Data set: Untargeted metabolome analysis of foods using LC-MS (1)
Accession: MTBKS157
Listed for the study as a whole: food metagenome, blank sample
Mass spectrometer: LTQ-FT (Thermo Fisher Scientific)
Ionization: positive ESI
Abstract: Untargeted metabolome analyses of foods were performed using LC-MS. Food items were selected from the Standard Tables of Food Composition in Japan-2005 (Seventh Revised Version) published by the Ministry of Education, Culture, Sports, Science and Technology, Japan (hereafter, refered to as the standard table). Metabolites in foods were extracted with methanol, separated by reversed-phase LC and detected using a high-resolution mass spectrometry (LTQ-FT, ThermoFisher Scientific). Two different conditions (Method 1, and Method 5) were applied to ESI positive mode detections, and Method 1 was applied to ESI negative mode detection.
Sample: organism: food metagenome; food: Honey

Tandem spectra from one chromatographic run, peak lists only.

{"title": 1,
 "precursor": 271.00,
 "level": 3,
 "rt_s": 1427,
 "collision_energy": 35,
 "mzs": [253.0931, 243.1720, 241.1203, 234.9892, 225.0940, 217.0008, 192.5804, 185.8873, 183.1435, 181.1328, 176.9613, 168.7542, 163.1844, 161.0638, 150.9573, 148.7402, 144.8793, 127.0757, 121.0464, 99.1351, 97.0450, 94.6519],
 "intensities": [74, 7, 100, 33, 6, 6, 11, 5, 5, 8, 7, 7, 10, 6, 6, 4, 18, 18, 5, 5, 11, 5]}

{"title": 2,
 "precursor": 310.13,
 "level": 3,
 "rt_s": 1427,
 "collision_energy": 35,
 "mzs": [292.2029, 282.1236, 264.1961, 177.9865, 166.0065, 119.9734],
 "intensities": [100, 16, 22, 6, 18, 5]}

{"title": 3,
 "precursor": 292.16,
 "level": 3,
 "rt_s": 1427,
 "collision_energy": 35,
 "mzs": [274.0454, 264.2670, 246.2456, 244.1711, 235.9133, 232.2909, 228.1337, 204.1758, 192.0462, 165.9010, 145.9746, 120.0859, 108.8717],
 "intensities": [40, 58, 28, 24, 6, 8, 11, 12, 100, 11, 4, 37, 5]}

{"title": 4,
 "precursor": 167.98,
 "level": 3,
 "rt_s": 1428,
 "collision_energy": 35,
 "mzs": [149.8699, 138.0025, 126.9815, 125.8727, 109.8814],
 "intensities": [49, 17, 10, 60, 100]}

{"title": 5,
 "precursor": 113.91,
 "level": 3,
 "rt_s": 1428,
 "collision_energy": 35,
 "mzs": [95.9678],
 "intensities": [100]}

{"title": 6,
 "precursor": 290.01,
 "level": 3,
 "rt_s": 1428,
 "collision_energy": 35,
 "mzs": [272.0053, 271.1795, 260.1639, 254.1000, 242.1161, 229.9445, 228.9609, 224.1498, 212.1528, 196.2122, 189.1709, 182.1750, 180.1111, 165.2314, 146.0289, 145.0735, 133.1362, 126.7982, 108.0648],
 "intensities": [49, 24, 23, 100, 22, 25, 20, 13, 12, 20, 9, 19, 10, 14, 12, 7, 15, 9, 21]}

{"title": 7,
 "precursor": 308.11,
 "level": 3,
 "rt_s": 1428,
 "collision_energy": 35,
 "mzs": [289.9656, 279.9725, 278.3689, 272.0684, 245.8947, 243.6566, 241.6282, 234.1788, 218.1141, 206.9386, 153.0338],
 "intensities": [100, 9, 8, 68, 21, 10, 8, 23, 10, 6, 27]}

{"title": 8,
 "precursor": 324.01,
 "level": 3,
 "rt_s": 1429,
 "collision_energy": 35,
 "mzs": [306.0718, 287.9383, 269.9526, 251.9263, 240.2091, 233.8806, 216.0848, 203.7859, 185.9896],
 "intensities": [47, 100, 16, 4, 4, 78, 4, 7, 11]}

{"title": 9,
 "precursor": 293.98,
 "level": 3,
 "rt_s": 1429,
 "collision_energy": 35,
 "mzs": [276.0605, 240.0817, 233.9223, 197.7537],
 "intensities": [100, 4, 24, 6]}

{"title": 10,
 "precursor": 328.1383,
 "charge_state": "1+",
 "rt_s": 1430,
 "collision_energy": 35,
 "mzs": [310.1692, 292.2330],
 "intensities": [100, 4]}

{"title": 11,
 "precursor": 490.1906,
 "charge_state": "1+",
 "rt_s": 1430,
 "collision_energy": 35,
 "mzs": [472.2226, 454.2708, 310.1946],
 "intensities": [100, 5, 7]}

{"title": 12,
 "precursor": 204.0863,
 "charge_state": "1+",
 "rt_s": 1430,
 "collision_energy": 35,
 "mzs": [185.9918, 167.8960, 155.9739, 149.9437, 145.0097, 143.9551, 138.0341, 125.9208, 113.9541, 95.9494],
 "intensities": [39, 100, 23, 8, 5, 10, 28, 27, 55, 13]}
